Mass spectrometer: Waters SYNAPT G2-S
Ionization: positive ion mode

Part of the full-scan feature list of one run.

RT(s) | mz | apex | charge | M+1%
442 | 635.318 | 3.3e3 | - | -
442 | 789.391 | 3.1e3 | - | -
442 | 702.352 | 2.9e3 | - | -
443 | 442.266 | 8.8e3 | - | -
443 | 403.220 | 7.2e3 | - | -
443 | 500.271 | 6.8e3 | - | -
443 | 467.216 | 6.0e3 | - | -
443 | 622.315 | 6.0e3 | - | -
443 | 635.817 | 5.9e3 | 2 | 73
443 | 741.374 | 4.8e3 | - | -
443 | 597.302 | 4.5e3 | - | -
443 | 586.305 | 3.7e3 | - | -
443 | 669.319 | 3.4e3 | - | -
443 | 538.252 | 3.3e3 | - | -
443 | 235.108 | 3.2e3 | - | -
443 | 324.132 | 3.1e3 | - | -
443 | 462.237 | 2.9e3 | - | -
444 | 495.253 | 8.1e3 | - | -
444 | 582.282 | 7.1e3 | - | -
444 | 565.285 | 6.2e3 | - | -
444 | 451.761 | 5.9e3 | - | -
444 | 600.335 | 5.5e3 | - | -
444 | 515.215 | 5.3e3 | - | -
444 | 734.363 | 4.6e3 | - | -
444 | 564.306 | 3.9e3 | - | -
444 | 513.299 | 3.8e3 | - | -
444 | 159.092 | 3.7e3 | - | -
445 | 544.804 | 9.0e3 | - | -
445 | 415.255 | 7.3e3 | - | -
445 | 746.358 | 7.1e3 | - | -
445 | 526.795 | 6.8e3 | - | -
445 | 501.775 | 6.7e3 | - | -
445 | 571.309 | 6.0e3 | - | -
445 | 554.282 | 5.9e3 | - | -
445 | 551.275 | 5.8e3 | - | -
445 | 675.338 | 5.1e3 | - | -
445 | 605.301 | 5.0e3 | - | -
445 | 698.334 | 4.7e3 | - | -
445 | 519.280 | 4.6e3 | - | -
445 | 688.346 | 4.3e3 | - | -
445 | 647.329 | 4.3e3 | - | -
445 | 501.264 | 4.2e3 | - | -
445 | 263.102 | 4.1e3 | - | -
445 | 737.350 | 3.1e3 | - | -
445 | 654.326 | 2.7e3 | - | -
446 | 599.341 | 7.1e3 | - | -
446 | 747.362 | 7.0e3 | 1 | 54
446 | 499.255 | 6.2e3 | - | -
446 | 386.133 | 6.0e3 | - | -
446 | 259.109 | 5.9e3 | - | -
446 | 548.280 | 4.9e3 | - | -
446 | 640.299 | 4.8e3 | - | -
446 | 718.359 | 3.8e3 | - | -
446 | 703.343 | 3.8e3 | - | -
446 | 598.350 | 3.7e3 | - | -
446 | 542.235 | 3.6e3 | - | -
446 | 653.319 | 3.6e3 | - | -
446 | 621.309 | 3.4e3 | - | -
446 | 570.291 | 3.3e3 | - | -
446 | 643.835 | 3.3e3 | - | -
446 | 585.303 | 3.2e3 | - | -
447 | 284.197 | 8.9e3 | - | -
447 | 438.234 | 8.7e3 | - | -
447 | 512.249 | 7.0e3 | - | -
447 | 416.251 | 5.2e3 | - | -
447 | 750.335 | 5.0e3 | - | -
447 | 762.366 | 5.0e3 | - | -
447 | 334.140 | 4.7e3 | - | -
447 | 744.368 | 4.1e3 | - | -
447 | 651.307 | 3.5e3 | - | -
447 | 424.220 | 3.4e3 | - | -
447 | 848.416 | 3.1e3 | - | -
447 | 630.324 | 3.0e3 | - | -
447 | 731.357 | 2.9e3 | - | -
447 | 555.265 | 2.8e3 | - | -
447 | 880.405 | 2.7e3 | - | -
448 | 359.229 | 8.7e3 | - | -
448 | 514.289 | 7.9e3 | - | -
448 | 568.277 | 7.2e3 | - | -
448 | 657.329 | 7.1e3 | - | -
448 | 593.292 | 6.9e3 | - | -
448 | 708.362 | 6.5e3 | - | -
448 | 445.205 | 6.2e3 | - | -
448 | 722.336 | 6.0e3 | - | -
448 | 472.577 | 5.8e3 | - | -
448 | 913.441 | 5.6e3 | - | -
448 | 594.286 | 5.3e3 | - | -
448 | 530.273 | 5.1e3 | - | -
448 | 629.334 | 4.7e3 | - | -
448 | 595.277 | 4.6e3 | - | -
448 | 228.134 | 3.7e3 | - | -
448 | 534.257 | 3.6e3 | - | -
448 | 118.086 | 3.5e3 | - | -
448 | 247.122 | 3.3e3 | - | -
449 | 524.271 | 5.7e3 | - | -
449 | 596.289 | 5.6e3 | - | -
449 | 613.307 | 5.5e3 | - | -
449 | 720.341 | 5.1e3 | - | -
449 | 586.294 | 5.0e3 | - | -
449 | 629.349 | 4.5e3 | - | -
